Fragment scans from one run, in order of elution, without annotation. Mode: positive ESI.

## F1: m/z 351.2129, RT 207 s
m/z        I
---------------------
149.0647   20
152.0482   19
159.0552   19
162.0768   18
176.0807   22
177.0620   24
188.0033   18
190.1267   27
203.1089   35
206.0858   24
209.1070   26
223.0293   21
235.0889   19
242.0941   21
273.0753   21
281.0937   20
286.0955   21
293.1360   29
333.2135   28
333.2511   21
349.1607   100
349.1990   72

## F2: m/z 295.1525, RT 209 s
m/z        I
---------------------
95.0874    12
125.0969   17
139.0440   9
158.9780   9
163.0730   12
169.1234   12
178.9899   10
181.1301   12
183.1394   11
191.1117   12
211.1686   11
215.0257   14
221.1153   10
253.1264   9
258.2813   12
261.1699   13
277.1264   8
277.2191   14
278.1623   10
285.0718   11
293.1281   10
295.1532   100

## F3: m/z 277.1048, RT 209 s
m/z        I
---------------------
99.0733    19
105.0242   21
115.0876   13
123.0076   18
149.0585   15
153.0828   14
175.0739   20
193.0760   15
230.0087   20
241.1390   11
247.0094   19
249.0520   11
253.0273   11
257.0732   24
259.0643   21
260.1004   18
260.1241   14
262.1339   11
274.1103   13
275.1901   32
275.2164   13
277.1007   100

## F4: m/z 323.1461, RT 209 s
m/z        I
---------------------
95.0865    20
110.1032   16
137.0987   21
163.0784   22
163.1105   17
164.0332   17
165.0915   17
181.0867   16
199.2068   15
205.0880   17
209.1127   15
254.0140   15
265.1197   24
285.0582   18
287.1833   23
289.1460   18
303.1675   24
307.2151   15
317.0742   32
321.1469   39
321.1702   41
323.1428   100

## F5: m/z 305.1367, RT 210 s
m/z        I
---------------------
107.0834   10
125.0985   11
137.0493   17
137.0690   14
145.0517   17
187.0523   14
195.0357   13
195.1710   14
215.0106   12
218.1537   15
233.1133   13
245.1046   14
249.1848   13
259.0896   11
261.1483   18
263.1316   10
269.1786   11
270.2026   13
272.3335   11
281.0249   13
303.1283   23
305.1323   100

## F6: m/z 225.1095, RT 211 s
m/z        I
---------------------
99.0779    52
105.0649   88
109.1051   85
127.0777   73
127.1147   99
133.0391   100
143.1278   29
149.0593   82
151.1009   70
151.1171   71
166.0866   63
175.1125   16
180.8190   47
198.0990   58
199.0501   47
207.1336   93
209.1840   63

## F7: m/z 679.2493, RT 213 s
m/z        I
---------------------
337.0113   5
337.1018   66
338.1044   8
363.1902   6
365.1354   100
365.1882   6
366.1407   27
367.1395   7

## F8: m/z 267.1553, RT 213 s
m/z        I
---------------------
107.0846   5
123.0382   7
131.0904   7
153.0556   6
153.0900   6
155.0890   6
163.0828   7
164.0419   6
175.1099   5
186.1343   6
191.1118   7
220.1635   8
225.0759   6
229.9331   5
239.1601   6
243.0879   6
248.1036   7
249.1408   9
249.1906   6
251.1272   5
265.2478   10
267.1538   100

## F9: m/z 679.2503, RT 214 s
m/z        I
---------------------
337.1043   41
338.1028   11
365.1330   100
366.1348   13
367.1409   5

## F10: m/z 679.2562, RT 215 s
m/z        I
---------------------
337.1036   62
338.1097   12
363.1798   6
365.1326   100
365.1926   6
366.1028   4
366.1389   23
633.2319   6

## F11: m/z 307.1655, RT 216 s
m/z        I
---------------------
107.0493   12
127.0726   9
133.0632   21
173.0714   6
175.1117   6
183.0796   7
185.1197   7
187.1115   18
193.1044   7
199.0758   8
203.0970   7
213.0459   6
213.1310   8
217.0831   10
233.0996   8
233.1561   12
249.1866   7
251.2009   6
291.1711   13
291.1977   11
298.1457   6
307.1656   100

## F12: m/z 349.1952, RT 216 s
m/z        I
---------------------
95.0912    4
111.0818   4
121.0493   4
139.1077   5
167.0986   6
183.0755   4
193.1165   4
195.1242   5
197.1128   4
207.0872   5
211.1341   6
212.1404   5
243.0052   5
249.1044   5
275.1930   4
315.1572   6
331.2157   4
333.2449   4
347.1921   6
347.2274   6
347.2618   6
349.1952   100

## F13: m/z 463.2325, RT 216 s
m/z        I
---------------------
105.0305   38
107.0519   69
133.0532   35
133.0705   44
173.0637   47
183.0990   40
189.1307   62
197.0629   49
204.0927   42
276.0668   35
283.1462   100
307.1552   76
308.1558   51
347.1471   44
349.1744   61
350.1805   46
350.1990   41
373.1802   49
409.1813   51
461.1869   43
461.2343   41
463.2320   69

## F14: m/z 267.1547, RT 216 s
m/z        I
---------------------
95.0842    60
96.0834    51
145.1039   68
155.1022   63
161.0956   82
179.1093   59
183.0943   22
207.1036   60
227.0343   68
233.2348   89
239.1202   66
249.1151   100
249.1491   82
265.1052   53

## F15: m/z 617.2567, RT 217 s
m/z        I
---------------------
125.0587   22
133.0880   34
169.0807   22
170.0884   21
205.0498   22
247.0984   23
301.1295   23
303.1189   70
303.1599   39
305.1424   32
331.1836   23
337.0941   100
338.1045   22
339.2185   25
365.1343   38
399.1903   22
404.1767   27
407.1965   28
415.1933   36
501.2943   23
615.2203   29
617.2561   54

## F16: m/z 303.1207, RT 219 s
m/z        I
---------------------
85.0622    20
108.0501   20
148.0615   20
167.0985   7
168.0860   14
181.1192   15
186.1029   10
201.1158   12
223.1318   12
243.1417   17
258.1802   21
265.1569   22
265.1794   20
267.1222   35
283.2069   13
283.2327   5
284.1621   19
285.2020   15
286.1656   24
301.1289   16
303.1240   100

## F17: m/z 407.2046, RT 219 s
m/z        I
---------------------
107.0854   8
137.0391   8
153.0597   8
165.0663   11
181.0917   7
183.0963   8
185.1372   9
193.1191   7
201.0993   11
211.0694   7
227.1386   7
233.1120   7
245.1366   7
251.1293   33
260.1669   7
265.9636   8
279.1151   7
389.2117   12
405.1563   7
405.1927   22
405.2321   20
407.2024   100

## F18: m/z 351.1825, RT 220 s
m/z        I
---------------------
89.0568    10
105.0327   9
125.0567   9
154.0941   9
155.0132   12
165.1192   11
167.1035   10
194.1188   10
209.1102   11
211.1011   9
211.1337   18
212.1263   11
213.1179   10
227.0214   12
234.0771   9
245.0951   10
283.0469   13
291.2030   11
327.0594   9
331.1727   10
333.1623   14
349.1946   100

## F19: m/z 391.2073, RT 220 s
m/z        I
---------------------
103.9277   8
139.0732   8
149.0299   8
203.0723   7
209.1213   6
233.0779   14
245.1401   12
251.1399   11
267.0567   7
270.0493   6
280.0884   8
291.1928   8
313.1931   7
338.1154   7
349.1924   6
353.2527   9
355.1877   6
373.1510   10
373.1946   7
389.1556   14
389.2532   100
391.2064   77

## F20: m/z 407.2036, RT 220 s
m/z        I
---------------------
136.0608   12
139.1064   9
143.0795   8
167.0757   10
172.0970   8
183.0524   10
221.1254   8
223.0909   12
230.9047   10
231.0564   12
245.0641   8
249.1114   16
251.0998   11
251.1251   28
252.1120   8
283.1592   8
323.1489   12
335.1837   9
373.2018   8
391.2556   9
405.1830   38
407.2007   100

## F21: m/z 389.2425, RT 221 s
m/z        I
---------------------
137.0878   30
191.0677   37
217.0817   43
218.0789   40
231.0822   28
233.0777   51
234.0536   32
235.0875   34
247.0688   29
249.0920   36
261.0603   34
261.1911   28
305.0744   57
319.0549   32
323.0904   36
333.1657   34
351.1240   63
352.1160   39
369.1341   100
373.1758   33
387.1475   60
387.2372   28

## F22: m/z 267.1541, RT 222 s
m/z        I
---------------------
97.0695    12
137.0165   5
140.0699   10
155.0980   9
184.1127   7
203.0127   9
207.1250   9
209.1249   10
210.1557   8
221.2039   8
222.1099   9
244.0518   8
245.0548   6
248.1032   8
248.1781   10
249.1100   4
249.1431   18
249.1719   11
255.0600   13
256.0653   10
265.0914   8
267.1569   100

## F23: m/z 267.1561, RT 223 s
m/z        I
---------------------
109.0870   50
142.0593   51
152.0831   50
161.1046   70
163.0277   59
175.0992   65
179.0076   39
181.1087   43
189.1263   29
191.0761   88
191.1563   49
205.0753   39
221.1771   42
229.0634   39
231.1461   38
235.0991   40
249.0479   50
249.0766   69
249.1096   100
249.1348   61
256.0764   51
263.0714   40

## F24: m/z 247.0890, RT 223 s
m/z        I
---------------------
129.0815   9
152.9864   9
186.1249   7
197.0175   6
205.1415   7
211.1208   7
223.1199   4
228.1517   6
247.0892   100

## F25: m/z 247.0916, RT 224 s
m/z        I
---------------------
111.0794   70
137.0913   54
174.0819   74
187.0560   33
201.1463   97
202.1254   75
203.1589   54
211.1749   51
226.1047   100
231.1441   51
231.1562   64

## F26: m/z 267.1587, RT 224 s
m/z        I
---------------------
85.0286    100
105.0325   87
121.0619   69
149.0980   76
151.0312   78
163.0807   79
191.0396   58
195.0880   78
207.1339   46
210.0518   75
215.0239   75
223.1345   76
231.1641   45
236.0898   58
236.1286   81
241.0415   75
247.0293   40
247.0487   64
248.1705   43
249.1037   43
249.1493   60
249.2235   75

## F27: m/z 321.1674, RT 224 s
m/z        I
---------------------
97.0138    17
102.0486   16
105.0259   13
129.0727   19
139.1091   14
151.0406   23
167.0282   18
185.0683   14
197.0924   15
215.0675   20
245.0803   18
245.1102   14
265.1214   11
275.1174   15
279.1552   12
285.0274   11
287.1503   17
302.1715   16
319.1425   13
319.1922   43
319.2356   37
321.1643   100

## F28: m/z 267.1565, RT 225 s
m/z        I
---------------------
109.1033   8
111.0427   10
151.0728   7
179.0108   14
183.0900   20
191.1095   16
191.1449   10
215.0127   12
223.0280   11
231.1445   7
249.1508   31
251.0832   11
251.1854   5
265.1348   7
265.1570   8
267.1531   100

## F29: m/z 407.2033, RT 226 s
m/z        I
---------------------
113.0456   21
152.1069   16
177.0476   16
183.1071   16
209.0763   22
233.0795   48
245.1157   20
287.1217   22
293.1715   16
297.1919   16
320.1395   20
323.2335   17
327.2025   17
337.1083   16
371.2661   16
373.1924   17
381.0968   22
385.2237   17
405.1678   23
405.1986   26
405.2281   52
407.2023   100

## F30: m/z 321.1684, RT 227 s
m/z        I
---------------------
111.0399   6
123.0782   9
143.0784   7
165.0919   5
167.0696   5
183.0984   6
191.0862   6
203.0720   8
205.0780   11
217.0330   7
221.1534   5
227.0494   6
247.1306   7
274.0924   6
277.1324   7
299.1374   9
302.1731   7
303.2276   5
319.1147   11
319.1407   13
319.2048   10
321.1660   100

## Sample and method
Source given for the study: environmental samples
MS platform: maXis
Run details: setting: temperate forest facility; material: soil swab near human cadaver; method: reverse phase C18, positive ESI, maXis II; treatment: cadaver decomposition
Project: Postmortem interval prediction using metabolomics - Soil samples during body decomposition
